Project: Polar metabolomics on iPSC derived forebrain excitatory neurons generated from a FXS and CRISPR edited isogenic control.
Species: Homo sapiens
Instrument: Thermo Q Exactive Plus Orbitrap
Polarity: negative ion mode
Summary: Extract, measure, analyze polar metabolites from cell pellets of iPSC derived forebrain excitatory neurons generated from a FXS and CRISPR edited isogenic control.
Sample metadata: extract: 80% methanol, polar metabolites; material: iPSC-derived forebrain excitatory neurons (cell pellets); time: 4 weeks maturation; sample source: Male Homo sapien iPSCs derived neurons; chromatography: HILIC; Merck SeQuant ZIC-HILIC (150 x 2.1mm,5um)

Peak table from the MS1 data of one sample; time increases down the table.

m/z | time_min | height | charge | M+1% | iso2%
178.073 | 13.68 | 3.9e4 | - | - | -
231.089 | 13.68 | 3.9e4 | - | - | -
122.071 | 13.68 | 3.9e4 | - | - | -
259.095 | 13.68 | 3.9e4 | - | - | -
194.056 | 13.68 | 3.9e4 | - | - | -
201.089 | 13.68 | 3.8e4 | - | - | -
186.041 | 13.68 | 3.8e4 | - | - | -
115.014 | 13.68 | 3.7e4 | - | - | -
195.067 | 13.68 | 3.7e4 | - | - | -
229.073 | 13.68 | 3.7e4 | - | - | -
167.045 | 13.68 | 3.7e4 | - | - | -
155.045 | 13.68 | 3.6e4 | - | - | -
174.041 | 13.68 | 3.6e4 | - | - | -
281.116 | 13.68 | 3.6e4 | - | - | -
139.014 | 13.68 | 3.6e4 | - | - | -
181.051 | 13.68 | 3.5e4 | - | - | -
182.056 | 13.68 | 3.4e4 | - | - | -
265.085 | 13.68 | 3.4e4 | - | - | -
270.100 | 13.68 | 3.4e4 | - | - | -
176.065 | 13.68 | 3.3e4 | - | - | -
92.013 | 13.68 | 3.3e4 | - | - | -
137.071 | 13.68 | 3.3e4 | - | - | -
168.041 | 13.68 | 3.2e4 | - | - | -
224.057 | 13.68 | 3.2e4 | - | - | -
188.046 | 13.68 | 3.1e4 | - | - | -
106.048 | 13.68 | 3.0e4 | - | - | -
231.100 | 13.68 | 3.0e4 | - | - | -
71.012 | 13.73 | 3.4e4 | - | - | -
112.936 | 13.75 | 4.8e4 | - | - | -
198.936 | 13.75 | 3.0e4 | - | - | -
117.055 | 13.80 | 3.7e4 | - | - | -
125.899 | 13.80 | 3.7e4 | - | - | -
76.003 | 13.83 | 4.5e4 | - | - | -
123.038 | 13.83 | 3.4e4 | - | - | -
103.039 | 13.83 | 3.1e4 | - | - | -
243.100 | 13.85 | 8.5e4 | - | - | -
229.084 | 13.85 | 6.7e4 | - | - | -
239.105 | 13.85 | 6.3e4 | - | - | -
215.057 | 13.85 | 5.1e4 | - | - | -
118.003 | 13.85 | 5.0e4 | - | - | -
164.065 | 13.85 | 4.3e4 | - | - | -
97.003 | 13.85 | 3.9e4 | - | - | -
187.073 | 13.85 | 3.9e4 | - | - | -
136.014 | 13.85 | 3.8e4 | - | - | -
271.095 | 13.85 | 3.7e4 | - | - | -
119.043 | 13.85 | 3.7e4 | - | - | -
137.054 | 13.85 | 3.4e4 | - | - | -
217.084 | 13.85 | 3.2e4 | - | - | -
266.116 | 13.85 | 3.2e4 | - | - | -
122.071 | 13.85 | 3.1e4 | - | - | -
156.056 | 13.88 | 9.8e4 | - | - | -
117.019 | 13.88 | 9.7e4 | - | - | -
142.040 | 13.88 | 8.4e4 | - | - | -
190.061 | 13.88 | 5.7e4 | - | - | -
115.029 | 13.88 | 5.4e4 | - | - | -
117.045 | 13.88 | 5.0e4 | - | - | -
189.041 | 13.88 | 4.4e4 | - | - | -
197.083 | 13.88 | 4.3e4 | - | - | -
219.088 | 13.88 | 4.2e4 | - | - | -
158.054 | 13.88 | 3.6e4 | - | - | -
187.081 | 13.88 | 3.3e4 | - | - | -
206.068 | 13.88 | 3.3e4 | - | - | -
163.050 | 13.88 | 3.3e4 | - | - | -
149.082 | 13.88 | 3.3e4 | - | - | -
227.105 | 13.88 | 3.2e4 | - | - | -
192.077 | 13.88 | 3.1e4 | - | - | -
178.073 | 13.88 | 3.1e4 | - | - | -
141.066 | 13.90 | 3.9e4 | - | - | -
168.041 | 13.90 | 3.2e4 | - | - | -
125.899 | 13.92 | 3.4e4 | - | - | -
216.934 | 13.95 | 3.9e4 | - | - | -
117.019 | 13.97 | 8.8e4 | - | - | -
94.971 | 13.97 | 3.2e4 | - | - | -
82.945 | 14.02 | 1.8e5 | - | - | -
128.071 | 14.02 | 3.1e4 | - | - | -
117.019 | 14.04 | 7.4e4 | - | - | -
158.081 | 14.04 | 3.2e4 | - | - | -
170.081 | 14.04 | 3.1e4 | - | - | -
116.906 | 14.07 | 1.7e5 | - | - | -
151.075 | 14.07 | 4.7e4 | - | - | -
135.970 | 14.07 | 3.6e4 | - | - | -
294.868 | 14.07 | 3.2e4 | - | - | -
82.945 | 14.09 | 1.7e5 | - | - | -
218.104 | 14.12 | 3.3e4 | - | - | -
197.082 | 14.12 | 3.2e4 | - | - | -
123.030 | 14.14 | 4.9e4 | - | - | -
163.039 | 14.14 | 3.0e4 | - | - | -
82.040 | 14.17 | 2.1e5 | - | - | -
134.071 | 14.17 | 1.1e5 | - | - | -
117.019 | 14.17 | 8.7e4 | - | - | -
146.046 | 14.17 | 5.5e4 | - | - | -
104.024 | 14.17 | 5.0e4 | - | - | -
76.003 | 14.17 | 4.5e4 | - | - | -
108.032 | 14.17 | 4.0e4 | - | - | -
201.089 | 14.17 | 3.8e4 | - | - | -
135.038 | 14.17 | 3.7e4 | - | - | -
119.035 | 14.17 | 3.7e4 | - | - | -
97.003 | 14.17 | 3.7e4 | - | - | -
259.095 | 14.17 | 3.7e4 | - | - | -
122.071 | 14.17 | 3.5e4 | - | - | -
115.014 | 14.17 | 3.3e4 | - | - | -
164.065 | 14.17 | 3.1e4 | - | - | -
192.077 | 14.17 | 3.0e4 | - | - | -
123.038 | 14.17 | 3.0e4 | - | - | -
137.054 | 14.17 | 3.0e4 | - | - | -
199.133 | 14.19 | 3.5e4 | - | - | -
198.936 | 14.21 | 3.1e4 | - | - | -
215.068 | 14.26 | 3.5e4 | - | - | -
197.083 | 14.31 | 3.3e4 | - | - | -
103.039 | 14.34 | 3.8e4 | - | - | -
154.946 | 14.34 | 3.2e4 | - | - | -
114.933 | 14.36 | 1.9e5 | - | - | -
117.019 | 14.36 | 7.1e4 | - | - | -
165.091 | 14.38 | 5.3e4 | - | - | -
76.003 | 14.38 | 4.3e4 | - | - | -
216.934 | 14.43 | 3.6e4 | - | - | -
141.091 | 14.43 | 3.0e4 | - | - | -
163.039 | 14.48 | 3.5e4 | - | - | -
151.039 | 14.50 | 3.9e4 | - | - | -
165.018 | 14.50 | 3.0e4 | - | - | -
220.084 | 14.53 | 6.0e4 | - | - | -
98.035 | 14.53 | 5.7e4 | - | - | -
141.030 | 14.53 | 4.1e4 | - | - | -
76.003 | 14.53 | 4.0e4 | - | - | -
182.056 | 14.53 | 3.8e4 | - | - | -
132.030 | 14.53 | 3.8e4 | - | - | -
137.054 | 14.53 | 3.0e4 | - | - | -
140.045 | 14.55 | 8.7e4 | - | - | -
84.019 | 14.55 | 5.2e4 | - | - | -
104.024 | 14.55 | 5.1e4 | - | - | -
168.041 | 14.55 | 3.3e4 | - | - | -
213.186 | 14.55 | 3.3e4 | - | - | -
206.068 | 14.55 | 3.1e4 | - | - | -
164.046 | 14.58 | 1.8e5 | - | - | -
184.062 | 14.58 | 1.6e5 | - | - | -
210.078 | 14.58 | 1.6e5 | - | - | -
117.020 | 14.58 | 1.5e5 | - | - | -
174.078 | 14.58 | 1.0e5 | - | - | -
172.051 | 14.58 | 9.1e4 | - | - | -
203.093 | 14.58 | 8.7e4 | - | - | -
191.093 | 14.58 | 8.7e4 | - | - | -
132.019 | 14.58 | 8.3e4 | - | - | -
177.041 | 14.58 | 7.4e4 | - | - | -
219.088 | 14.58 | 6.6e4 | - | - | -
215.093 | 14.58 | 6.1e4 | - | - | -
118.003 | 14.58 | 6.1e4 | - | - | -
189.041 | 14.58 | 6.1e4 | - | - | -
123.030 | 14.58 | 5.7e4 | - | - | -
218.104 | 14.58 | 4.7e4 | - | - | -
188.093 | 14.58 | 4.5e4 | - | - | -
197.083 | 14.58 | 4.5e4 | - | - | -
164.057 | 14.58 | 4.1e4 | - | - | -
178.073 | 14.58 | 4.0e4 | - | - | -
108.032 | 14.58 | 4.0e4 | - | - | -
187.073 | 14.58 | 4.0e4 | - | - | -
201.089 | 14.58 | 3.7e4 | - | - | -
119.035 | 14.58 | 3.6e4 | - | - | -
126.019 | 14.58 | 3.1e4 | - | - | -
238.084 | 14.58 | 3.0e4 | - | - | -
116.024 | 14.60 | 2.0e5 | - | - | -
228.089 | 14.60 | 1.6e5 | - | - | -
225.089 | 14.60 | 1.4e5 | - | - | -
199.062 | 14.60 | 1.3e5 | - | - | -
158.035 | 14.60 | 1.2e5 | - | - | -
89.013 | 14.60 | 1.2e5 | - | - | -
143.035 | 14.60 | 1.0e5 | - | - | -
226.073 | 14.60 | 9.0e4 | - | - | -
243.100 | 14.60 | 8.9e4 | - | - | -
155.035 | 14.60 | 8.8e4 | - | - | -
230.104 | 14.60 | 8.5e4 | - | - | -
176.082 | 14.60 | 7.9e4 | - | - | -
232.084 | 14.60 | 7.7e4 | - | - | -
147.055 | 14.60 | 7.3e4 | - | - | -
182.046 | 14.60 | 6.9e4 | - | - | -
146.046 | 14.60 | 6.6e4 | - | - | -
244.084 | 14.60 | 6.4e4 | - | - | -
240.089 | 14.60 | 6.3e4 | - | - | -
269.116 | 14.60 | 5.0e4 | - | - | -
231.089 | 14.60 | 4.9e4 | - | - | -
227.105 | 14.60 | 4.9e4 | - | - | -
258.100 | 14.60 | 4.7e4 | - | - | -
215.057 | 14.60 | 4.6e4 | - | - | -
257.116 | 14.60 | 4.5e4 | - | - | -
281.116 | 14.60 | 4.1e4 | - | - | -
155.045 | 14.60 | 4.0e4 | - | - | -
188.082 | 14.60 | 3.8e4 | - | - | -
222.078 | 14.60 | 3.7e4 | - | - | -
242.068 | 14.60 | 3.7e4 | - | - | -
96.959 | 14.60 | 3.6e4 | - | - | -
226.084 | 14.60 | 3.6e4 | - | - | -
221.068 | 14.60 | 3.5e4 | - | - | -
268.095 | 14.60 | 3.4e4 | - | - | -
245.079 | 14.60 | 3.3e4 | - | - | -
269.080 | 14.60 | 3.3e4 | - | - | -
279.100 | 14.60 | 3.2e4 | - | - | -
227.093 | 14.60 | 3.2e4 | - | - | -
233.068 | 14.60 | 3.2e4 | - | - | -
273.111 | 14.60 | 3.1e4 | - | - | -
158.081 | 14.60 | 3.1e4 | - | - | -
116.923 | 14.60 | 3.0e4 | - | - | -
